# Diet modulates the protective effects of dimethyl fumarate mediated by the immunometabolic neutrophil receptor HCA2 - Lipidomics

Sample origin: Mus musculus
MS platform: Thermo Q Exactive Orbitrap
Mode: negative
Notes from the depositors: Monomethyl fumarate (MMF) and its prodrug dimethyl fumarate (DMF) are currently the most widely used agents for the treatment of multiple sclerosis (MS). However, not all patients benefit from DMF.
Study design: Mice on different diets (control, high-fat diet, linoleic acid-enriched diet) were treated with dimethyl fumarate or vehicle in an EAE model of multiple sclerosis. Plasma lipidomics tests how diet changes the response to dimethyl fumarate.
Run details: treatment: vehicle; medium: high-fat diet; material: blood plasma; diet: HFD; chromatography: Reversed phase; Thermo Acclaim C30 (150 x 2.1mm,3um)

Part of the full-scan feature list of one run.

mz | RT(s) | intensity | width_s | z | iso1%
901.703 | 891 | 3.9e5 | 15 | 1 | 51
1003.606 | 891 | 3.6e5 | 15 | 1 | 88
293.176 | 891 | 3.6e5 | 18 | - | -
1204.283 | 891 | 3.4e5 | 9 | 2 | 140
1272.271 | 891 | 3.3e5 | 12 | 2 | 136
1713.105 | 891 | 3.2e5 | 12 | - | -
2485.020 | 891 | 2.8e5 | 12 | - | -
1306.768 | 891 | 2.8e5 | 12 | - | -
2755.949 | 891 | 2.7e5 | 12 | 1 | 87
2618.984 | 891 | 2.7e5 | 12 | 1 | 148
2686.978 | 891 | 2.1e5 | 12 | 1 | 169
1010.639 | 891 | 2.1e5 | 21 | 1 | 55
1071.592 | 891 | 1.9e5 | 18 | 1 | 87
1078.624 | 891 | 1.9e5 | 21 | 1 | 49
987.633 | 891 | 1.7e5 | 18 | - | -
1885.274 | 891 | 1.5e5 | 12 | - | -
1864.285 | 891 | 1.3e5 | 12 | 1 | 97
1002.605 | 891 | 1.3e5 | 18 | - | -
650.610 | 891 | 1.3e5 | 15 | - | -
1729.316 | 891 | 1.2e5 | 15 | - | -
909.645 | 891 | 1.1e5 | 15 | - | -
1797.301 | 891 | 1.0e5 | 15 | 1 | 147
2013.288 | 891 | 9.6e4 | 12 | - | -
969.688 | 891 | 9.2e4 | 12 | - | -
1070.590 | 891 | 8.0e4 | 15 | - | -
840.659 | 894 | 7.3e5 | 12 | 1 | 58
1618.878 | 894 | 5.8e5 | 15 | 1 | 98
794.651 | 894 | 3.5e5 | 10 | - | -
1238.277 | 894 | 3.0e5 | 12 | 2 | 149
2363.559 | 894 | 2.9e5 | 12 | 1 | 173
1686.866 | 894 | 1.7e5 | 15 | 1 | 94
1340.761 | 894 | 1.6e5 | 15 | - | -
1139.578 | 894 | 1.3e5 | 18 | 1 | 104
788.619 | 894 | 1.1e5 | 21 | - | -
1956.308 | 894 | 1.1e5 | 15 | - | -
1820.324 | 894 | 8.4e4 | 15 | 1 | 117
2001.256 | 894 | 7.5e4 | 15 | 1 | 138
1466.909 | 897 | 3.6e5 | 12 | 1 | 87
618.583 | 897 | 2.2e5 | 12 | - | -
798.566 | 897 | 2.2e5 | 18 | - | -
874.597 | 897 | 1.7e5 | 12 | 1 | 48
1267.604 | 897 | 1.2e5 | 21 | - | -
800.618 | 897 | 1.1e5 | 24 | - | -
992.713 | 900 | 2.5e5 | 9 | - | -
864.613 | 900 | 2.3e5 | 21 | - | -
774.547 | 900 | 2.2e5 | 12 | 1 | 44
624.594 | 900 | 1.8e5 | 12 | - | -
1279.617 | 900 | 1.1e5 | 30 | - | -
1644.338 | 903 | 5.7e5 | 12 | 1 | 99
638.574 | 903 | 4.7e5 | 15 | - | -
902.612 | 903 | 4.4e5 | 21 | 1 | 52
1712.325 | 903 | 3.9e5 | 12 | 1 | 113
1781.314 | 903 | 3.7e5 | 12 | - | -
774.603 | 903 | 3.4e5 | 15 | 1 | 45
1848.297 | 903 | 3.2e5 | 12 | 1 | 106
592.568 | 903 | 2.8e5 | 15 | - | -
970.599 | 903 | 2.7e5 | 12 | 1 | 53
1052.613 | 903 | 1.9e5 | 34 | 1 | 72
886.657 | 903 | 1.7e5 | 31 | - | -
1120.599 | 903 | 1.6e5 | 36 | 1 | 77
928.628 | 903 | 1.5e5 | 29 | 1 | 59
2052.256 | 903 | 1.5e5 | 12 | - | -
1038.586 | 903 | 1.4e5 | 19 | 1 | 64
1280.830 | 903 | 1.4e5 | 12 | - | -
1188.586 | 903 | 1.2e5 | 33 | 1 | 53
996.615 | 903 | 1.1e5 | 24 | - | -
1106.573 | 903 | 9.8e4 | 21 | - | -
892.648 | 903 | 8.8e4 | 21 | - | -
1784.278 | 903 | 8.2e4 | 12 | - | -
2054.260 | 903 | 7.2e4 | 16 | - | -
2122.248 | 903 | 6.4e4 | 14 | - | -
1618.321 | 906 | 6.7e5 | 12 | 1 | 110
1686.310 | 906 | 6.2e5 | 12 | 1 | 96
1754.296 | 906 | 4.8e5 | 12 | 1 | 90
821.633 | 906 | 4.2e5 | 16 | 1 | 45
1567.253 | 906 | 3.7e5 | 9 | 1 | 67
822.565 | 906 | 3.5e5 | 12 | 1 | 44
876.681 | 906 | 3.4e5 | 18 | 1 | 53
1822.282 | 906 | 3.4e5 | 12 | 1 | 118
957.607 | 906 | 3.1e5 | 19 | 1 | 44
889.621 | 906 | 3.0e5 | 16 | 1 | 48
913.669 | 906 | 2.9e5 | 14 | 1 | 54
863.687 | 906 | 2.6e5 | 15 | 1 | 56
1890.269 | 906 | 2.5e5 | 14 | 1 | 108
1025.595 | 906 | 2.5e5 | 21 | 1 | 60
1959.259 | 906 | 2.3e5 | 14 | 1 | 57
1093.582 | 906 | 2.0e5 | 18 | 1 | 59
981.654 | 906 | 1.7e5 | 14 | 1 | 45
1185.615 | 906 | 1.5e5 | 18 | 1 | 54
2026.233 | 906 | 1.4e5 | 24 | 1 | 139
890.554 | 906 | 1.2e5 | 12 | - | -
875.690 | 906 | 1.2e5 | 13 | - | -
1229.555 | 906 | 1.1e5 | 19 | 1 | 63
944.669 | 906 | 9.9e4 | 12 | - | -
1256.572 | 906 | 9.9e4 | 23 | - | -
2094.235 | 906 | 9.4e4 | 16 | 1 | 125
1297.544 | 906 | 9.4e4 | 17 | - | -
961.618 | 906 | 8.4e4 | 17 | - | -
1165.580 | 906 | 8.0e4 | 15 | - | -
1097.594 | 906 | 7.5e4 | 19 | - | -
839.631 | 906 | 7.0e4 | 19 | - | -
916.568 | 909 | 6.8e5 | 12 | 1 | 52
1239.585 | 909 | 5.3e5 | 19 | 1 | 71
984.556 | 909 | 5.0e5 | 13 | 1 | 60
830.674 | 909 | 5.0e5 | 12 | - | -
1307.573 | 909 | 3.2e5 | 19 | 1 | 65
1052.543 | 909 | 3.2e5 | 13 | 1 | 48
883.693 | 909 | 2.5e5 | 17 | 1 | 56
1049.642 | 909 | 1.8e5 | 18 | 1 | 52
1117.629 | 909 | 1.8e5 | 18 | 1 | 67
1120.531 | 909 | 1.7e5 | 15 | 1 | 66
1635.233 | 909 | 1.6e5 | 12 | 1 | 134
1188.518 | 909 | 1.4e5 | 10 | 1 | 39
1253.603 | 909 | 1.4e5 | 19 | 1 | 65
977.592 | 909 | 1.2e5 | 14 | - | -
1324.561 | 909 | 9.5e4 | 21 | - | -
2162.215 | 909 | 9.0e4 | 13 | - | -
1163.572 | 909 | 8.8e4 | 13 | - | -
838.552 | 909 | 8.3e4 | 12 | - | -
1586.951 | 909 | 7.9e4 | 12 | 1 | 104
1174.559 | 909 | 6.7e4 | 19 | - | -
976.588 | 909 | 6.0e4 | 19 | - | -
1233.566 | 909 | 6.0e4 | 10 | - | -
1433.522 | 909 | 5.8e4 | 17 | - | -
1181.553 | 909 | 4.6e4 | 17 | - | -
898.584 | 909 | 4.6e4 | 76 | - | -
898.701 | 912 | 6.5e5 | 8 | 1 | 46
680.577 | 912 | 4.3e5 | 12 | 1 | 49
1102.852 | 912 | 3.7e5 | 8 | 1 | 73
707.596 | 912 | 3.0e5 | 10 | 1 | 38
912.634 | 912 | 2.2e5 | 19 | 1 | 37
938.610 | 912 | 1.6e5 | 8 | - | -
1641.337 | 912 | 1.5e5 | 8 | - | -
936.615 | 912 | 1.5e5 | 10 | - | -
1777.310 | 912 | 1.5e5 | 8 | 1 | 85
734.632 | 912 | 1.4e5 | 8 | - | -
896.679 | 912 | 1.4e5 | 17 | 1 | 62
1709.323 | 912 | 1.3e5 | 7 | 1 | 139
680.620 | 912 | 1.1e5 | 18 | - | -
1321.589 | 912 | 1.1e5 | 21 | - | -
804.582 | 912 | 1.0e5 | 8 | 1 | 41
803.566 | 912 | 9.5e4 | 109 | - | -
808.503 | 912 | 9.0e4 | 8 | - | -
1914.287 | 912 | 8.5e4 | 13 | - | -
1365.533 | 912 | 7.7e4 | 19 | - | -
1457.566 | 912 | 7.6e4 | 17 | 1 | 74
2050.247 | 912 | 7.4e4 | 12 | - | -
1982.278 | 912 | 6.9e4 | 8 | - | -
1249.542 | 912 | 6.8e4 | 14 | - | -
1010.724 | 912 | 5.7e4 | 8 | - | -
990.650 | 915 | 4.4e5 | 10 | 1 | 57
936.674 | 915 | 3.6e5 | 16 | 1 | 54
1375.560 | 915 | 2.6e5 | 19 | 1 | 63
868.690 | 915 | 2.3e5 | 10 | 1 | 65
1443.549 | 915 | 1.8e5 | 23 | 1 | 58
1161.570 | 915 | 1.5e5 | 26 | - | -
772.588 | 915 | 1.5e5 | 23 | 1 | 43
1058.638 | 915 | 1.4e5 | 10 | 1 | 62
980.622 | 915 | 1.2e5 | 17 | - | -
1004.662 | 915 | 1.1e5 | 7 | - | -
1511.538 | 915 | 1.1e5 | 20 | 1 | 79
1846.300 | 915 | 9.5e4 | 8 | 1 | 93
1579.525 | 915 | 9.0e4 | 16 | - | -
1389.577 | 915 | 8.9e4 | 21 | 1 | 70
1048.607 | 915 | 7.7e4 | 16 | - | -
1064.603 | 915 | 7.1e4 | 23 | - | -
1116.596 | 915 | 6.0e4 | 9 | - | -
1072.651 | 915 | 5.8e4 | 7 | - | -
833.623 | 915 | 4.5e4 | 9 | - | -
1239.833 | 916 | 2.4e5 | 11 | 1 | 97
691.569 | 916 | 1.5e5 | 9 | 1 | 39
1193.828 | 916 | 1.5e5 | 11 | 1 | 70
746.574 | 916 | 9.8e4 | 8 | 1 | 38
1307.820 | 916 | 7.2e4 | 11 | 1 | 64
994.731 | 920 | 1.2e5 | 12 | 1 | 77
776.563 | 921 | 1.6e5 | 12 | 1 | 57
824.665 | 921 | 7.7e4 | 10 | - | -
1096.532 | 923 | 1.5e5 | 12 | 1 | 57
794.609 | 923 | 1.0e5 | 14 | 1 | 55
1300.490 | 923 | 6.4e4 | 12 | - | -
824.582 | 926 | 6.1e5 | 14 | 1 | 53
872.687 | 926 | 5.3e5 | 12 | 1 | 54
964.634 | 926 | 5.1e5 | 12 | 1 | 48
664.591 | 926 | 4.6e5 | 12 | 1 | 40
892.569 | 926 | 3.8e5 | 12 | 1 | 43
618.585 | 926 | 3.7e5 | 10 | 1 | 50
960.557 | 926 | 2.8e5 | 14 | 1 | 47
1076.837 | 926 | 2.6e5 | 10 | 1 | 60
872.582 | 926 | 2.3e5 | 12 | 1 | 50
842.675 | 926 | 2.2e5 | 12 | 1 | 53
1028.545 | 926 | 2.0e5 | 14 | 1 | 55
1032.622 | 926 | 1.7e5 | 10 | 1 | 45
946.556 | 926 | 1.3e5 | 10 | - | -
910.599 | 926 | 1.2e5 | 10 | - | -
654.562 | 926 | 1.2e5 | 10 | - | -
765.606 | 926 | 1.2e5 | 12 | - | -
1164.518 | 926 | 1.1e5 | 12 | 1 | 51
940.571 | 926 | 1.1e5 | 12 | 1 | 67
944.559 | 926 | 1.1e5 | 10 | - | -
912.597 | 926 | 1.0e5 | 12 | - | -
1008.558 | 926 | 9.6e4 | 14 | - | -
905.685 | 926 | 9.3e4 | 10 | - | -
1100.610 | 926 | 8.7e4 | 10 | - | -
620.600 | 926 | 8.1e4 | 12 | - | -
1232.505 | 926 | 7.2e4 | 14 | - | -
886.617 | 926 | 6.9e4 | 10 | - | -
1168.595 | 926 | 5.9e4 | 11 | - | -
1076.545 | 926 | 5.6e4 | 12 | - | -
735.504 | 926 | 5.0e4 | 55 | - | -
888.616 | 926 | 5.0e4 | 14 | - | -
1144.532 | 926 | 4.7e4 | 10 | - | -
814.555 | 926 | 4.5e4 | 8 | - | -
954.600 | 926 | 4.4e4 | 10 | - | -
750.547 | 928 | 5.3e5 | 12 | 1 | 49
968.714 | 928 | 4.4e5 | 11 | 1 | 65
814.680 | 928 | 4.0e5 | 12 | 1 | 56
890.630 | 928 | 1.8e5 | 15 | 1 | 51
978.645 | 928 | 1.5e5 | 14 | 1 | 62
1036.701 | 928 | 1.3e5 | 12 | 1 | 90
850.652 | 928 | 9.9e4 | 14 | - | -
1046.634 | 928 | 8.9e4 | 17 | 1 | 68
852.652 | 928 | 8.3e4 | 9 | - | -
1114.622 | 928 | 7.1e4 | 12 | 1 | 51
877.676 | 928 | 5.9e4 | 9 | - | -
1182.610 | 928 | 5.6e4 | 15 | - | -
866.630 | 932 | 3.2e5 | 14 | 1 | 58
1051.611 | 932 | 1.3e5 | 16 | - | -
1119.597 | 932 | 1.2e5 | 19 | - | -
915.636 | 932 | 1.2e5 | 17 | - | -
1143.645 | 932 | 1.0e5 | 30 | 1 | 80
1347.605 | 932 | 9.7e4 | 21 | 1 | 62
1255.572 | 932 | 9.3e4 | 14 | - | -
1076.660 | 932 | 6.7e4 | 35 | - | -
934.618 | 932 | 6.5e4 | 12 | - | -
1010.641 | 932 | 6.3e4 | 22 | 1 | 59
1671.358 | 932 | 6.3e4 | 8 | - | -
1806.328 | 932 | 5.8e4 | 10 | 1 | 109
1002.607 | 932 | 5.4e4 | 12 | - | -
1393.551 | 932 | 5.3e4 | 35 | 1 | 52
1943.311 | 932 | 5.2e4 | 10 | - | -
1738.339 | 932 | 4.7e4 | 10 | - | -
1123.611 | 932 | 4.4e4 | 16 | - | -
1283.594 | 932 | 4.3e4 | 11 | - | -
1418.563 | 932 | 4.3e4 | 22 | - | -
1055.624 | 932 | 4.2e4 | 11 | - | -
1138.580 | 932 | 4.1e4 | 11 | - | -
1619.555 | 932 | 4.1e4 | 28 | - | -
2010.288 | 932 | 3.8e4 | 8 | 1 | 140
1250.593 | 932 | 3.7e4 | 14 | - | -
1197.615 | 934 | 5.3e5 | 20 | 1 | 65
1265.602 | 934 | 4.1e5 | 16 | 1 | 63
1333.590 | 934 | 3.4e5 | 16 | 1 | 56
1401.577 | 934 | 2.4e5 | 18 | 1 | 61
894.662 | 934 | 2.3e5 | 22 | 1 | 55
1211.632 | 934 | 1.4e5 | 23 | 1 | 53
1161.739 | 934 | 1.4e5 | 18 | 1 | 65
983.623 | 934 | 1.2e5 | 14 | - | -
1187.585 | 934 | 1.2e5 | 16 | - | -
1605.540 | 934 | 1.1e5 | 18 | 1 | 55
1279.619 | 934 | 1.0e5 | 23 | 1 | 68
1391.547 | 934 | 9.0e4 | 16 | - | -
1415.594 | 934 | 8.8e4 | 23 | 1 | 67
814.600 | 934 | 8.2e4 | 16 | - | -
1323.558 | 934 | 7.8e4 | 19 | - | -
1214.601 | 934 | 7.2e4 | 20 | 1 | 57
1325.562 | 934 | 6.4e4 | 18 | - | -
1486.552 | 934 | 5.4e4 | 6 | 1 | 58
1876.322 | 934 | 4.6e4 | 8 | - | -
1191.599 | 934 | 4.5e4 | 16 | - | -
1874.318 | 934 | 4.5e4 | 11 | - | -
1147.620 | 934 | 4.4e4 | 14 | - | -
802.487 | 934 | 4.3e4 | 36 | - | -
987.635 | 934 | 4.2e4 | 13 | - | -
1183.721 | 934 | 4.2e4 | 20 | - | -
962.650 | 934 | 4.2e4 | 16 | - | -
901.705 | 934 | 4.2e4 | 18 | - | -
1070.591 | 934 | 3.7e4 | 11 | - | -
1469.565 | 935 | 1.9e5 | 18 | 1 | 66
1537.553 | 935 | 1.6e5 | 18 | 1 | 55
1483.583 | 935 | 8.1e4 | 26 | 1 | 64
874.665 | 935 | 6.7e4 | 12 | 1 | 48
1459.536 | 935 | 6.5e4 | 16 | 1 | 77
1595.506 | 935 | 5.6e4 | 10 | 1 | 63
1673.527 | 935 | 5.3e4 | 21 | 1 | 75
1350.576 | 935 | 5.2e4 | 19 | 1 | 79
1527.524 | 935 | 4.9e4 | 20 | 1 | 81
1071.595 | 935 | 4.0e4 | 10 | - | -
1551.570 | 937 | 5.7e4 | 19 | 1 | 71
1282.589 | 937 | 5.6e4 | 13 | - | -
908.679 | 937 | 5.5e4 | 21 | - | -
1003.609 | 937 | 5.2e4 | 11 | - | -
1395.558 | 937 | 4.1e4 | 10 | - | -
1327.569 | 937 | 3.8e4 | 6 | - | -
1187.754 | 938 | 9.4e4 | 21 | 1 | 75
527.126 | 938 | 4.6e4 | 8 | - | -
582.883 | 938 | 3.9e4 | 80 | - | -
632.927 | 938 | 3.9e4 | 33 | - | -
1079.632 | 938 | 3.8e4 | 13 | - | -
942.853 | 938 | 3.7e4 | 40 | - | -
700.913 | 938 | 3.7e4 | 22 | - | -
1496.924 | 940 | 4.7e5 | 11 | 1 | 79
792.594 | 940 | 1.5e5 | 12 | 1 | 57
1383.875 | 940 | 1.1e5 | 10 | 1 | 72
1564.911 | 940 | 8.8e4 | 11 | 1 | 58
1451.862 | 940 | 4.7e4 | 9 | 1 | 102
842.631 | 940 | 4.1e4 | 11 | - | -
794.608 | 941 | 9.6e4 | 13 | - | -
640.591 | 941 | 6.3e4 | 11 | - | -
822.603 | 941 | 5.7e4 | 11 | - | -
710.634 | 943 | 6.8e5 | 11 | 1 | 52
874.598 | 943 | 2.4e5 | 22 | 1 | 50
864.616 | 943 | 1.8e5 | 11 | 1 | 58
942.586 | 943 | 1.4e5 | 18 | 1 | 49
727.624 | 943 | 1.3e5 | 13 | 1 | 52
1075.658 | 943 | 1.1e5 | 33 | - | -
1010.574 | 943 | 9.3e4 | 18 | 1 | 78
1362.565 | 943 | 5.2e4 | 11 | - | -
1226.594 | 943 | 5.1e4 | 20 | 1 | 74
932.603 | 943 | 4.6e4 | 10 | - | -
1214.537 | 943 | 4.5e4 | 15 | - | -
778.621 | 943 | 4.4e4 | 10 | - | -
754.660 | 943 | 3.8e4 | 10 | - | -
718.578 | 943 | 3.7e4 | 10 | - | -
871.696 | 945 | 6.7e5 | 16 | 1 | 52
752.563 | 945 | 2.8e5 | 10 | 1 | 42
700.605 | 945 | 2.6e5 | 13 | - | -
954.646 | 945 | 1.8e5 | 18 | 1 | 58
939.684 | 945 | 1.8e5 | 29 | 1 | 56
637.592 | 945 | 1.7e5 | 11 | - | -
726.548 | 945 | 1.4e5 | 10 | 1 | 48
970.732 | 945 | 1.4e5 | 10 | 1 | 65
591.586 | 945 | 8.5e4 | 10 | 1 | 33
944.717 | 945 | 8.2e4 | 10 | 1 | 56
1039.725 | 945 | 7.5e4 | 10 | - | -
654.583 | 945 | 7.2e4 | 10 | - | -
1078.561 | 945 | 7.0e4 | 18 | 1 | 63
811.672 | 945 | 7.0e4 | 16 | - | -
773.655 | 945 | 6.6e4 | 18 | 1 | 53
969.653 | 945 | 6.1e4 | 18 | 1 | 58
1104.743 | 945 | 5.3e4 | 9 | 1 | 77
1146.548 | 945 | 5.1e4 | 16 | 1 | 75
627.562 | 945 | 4.9e4 | 10 | - | -
826.637 | 945 | 4.9e4 | 14 | 1 | 55
854.677 | 947 | 6.6e5 | 11 | 1 | 55
833.679 | 947 | 4.4e5 | 16 | 1 | 52
808.671 | 947 | 2.8e5 | 9 | 1 | 50
782.611 | 947 | 2.8e5 | 15 | 1 | 46
1036.756 | 947 | 1.8e5 | 11 | 1 | 63
1022.634 | 947 | 1.1e5 | 18 | 1 | 60
922.661 | 947 | 1.1e5 | 9 | 1 | 39
1007.671 | 947 | 1.1e5 | 33 | 1 | 59
901.666 | 947 | 1.0e5 | 18 | 1 | 52
1090.621 | 947 | 9.7e4 | 18 | 1 | 62
990.751 | 947 | 7.2e4 | 9 | 1 | 54
1158.608 | 947 | 6.6e4 | 16 | - | -
1038.717 | 947 | 5.5e4 | 11 | - | -
850.599 | 947 | 5.5e4 | 15 | 1 | 46
1037.641 | 947 | 4.5e4 | 15 | 1 | 51
1105.626 | 947 | 4.0e4 | 11 | - | -
678.608 | 949 | 2.4e5 | 11 | 1 | 51
812.666 | 949 | 1.9e5 | 13 | 1 | 54
632.602 | 949 | 1.7e5 | 11 | 1 | 45
892.648 | 949 | 1.1e5 | 14 | 1 | 44
695.598 | 949 | 8.3e4 | 11 | 1 | 47
668.579 | 949 | 7.7e4 | 9 | - | -
744.595 | 949 | 5.3e4 | 14 | - | -
1294.580 | 949 | 4.2e4 | 13 | - | -
876.608 | 949 | 4.2e4 | 15 | - | -
692.623 | 949 | 3.8e4 | 13 | - | -
856.627 | 951 | 8.6e4 | 13 | 1 | 57
816.616 | 953 | 2.1e5 | 14 | 1 | 49
850.823 | 953 | 3.9e4 | 19 | - | -
701.608 | 954 | 6.5e5 | 12 | 1 | 39
752.605 | 954 | 1.7e5 | 12 | 1 | 45
798.597 | 954 | 1.2e5 | 10 | 1 | 52
800.518 | 954 | 1.1e5 | 12 | 1 | 49
698.633 | 954 | 5.5e4 | 12 | 1 | 61
728.645 | 956 | 1.7e5 | 12 | 1 | 55
932.794 | 956 | 8.9e4 | 10 | 1 | 78
790.601 | 956 | 8.2e4 | 20 | 1 | 52
766.556 | 956 | 6.0e4 | 10 | 1 | 49
852.578 | 956 | 3.9e4 | 83 | - | -
890.697 | 958 | 7.0e5 | 11 | 1 | 54
877.704 | 958 | 6.4e5 | 14 | 1 | 52
958.685 | 958 | 2.4e5 | 11 | 1 | 50
794.609 | 958 | 1.9e5 | 11 | 1 | 46
1403.594 | 958 | 1.6e5 | 17 | 1 | 65
880.668 | 958 | 1.6e5 | 11 | 1 | 58
945.691 | 958 | 1.5e5 | 14 | 1 | 76
830.675 | 958 | 1.3e5 | 12 | - | -
994.732 | 958 | 1.0e5 | 9 | 1 | 51
1013.679 | 958 | 9.8e4 | 14 | - | -
1026.673 | 958 | 9.0e4 | 12 | - | -
1221.823 | 958 | 8.8e4 | 10 | 1 | 77
669.581 | 958 | 8.0e4 | 24 | - | -
804.577 | 958 | 6.7e4 | 62 | 1 | 47
1094.665 | 958 | 6.5e4 | 14 | - | -
817.680 | 958 | 6.1e4 | 14 | - | -
1149.652 | 958 | 5.6e4 | 15 | 1 | 46
1529.538 | 958 | 5.5e4 | 17 | 1 | 75
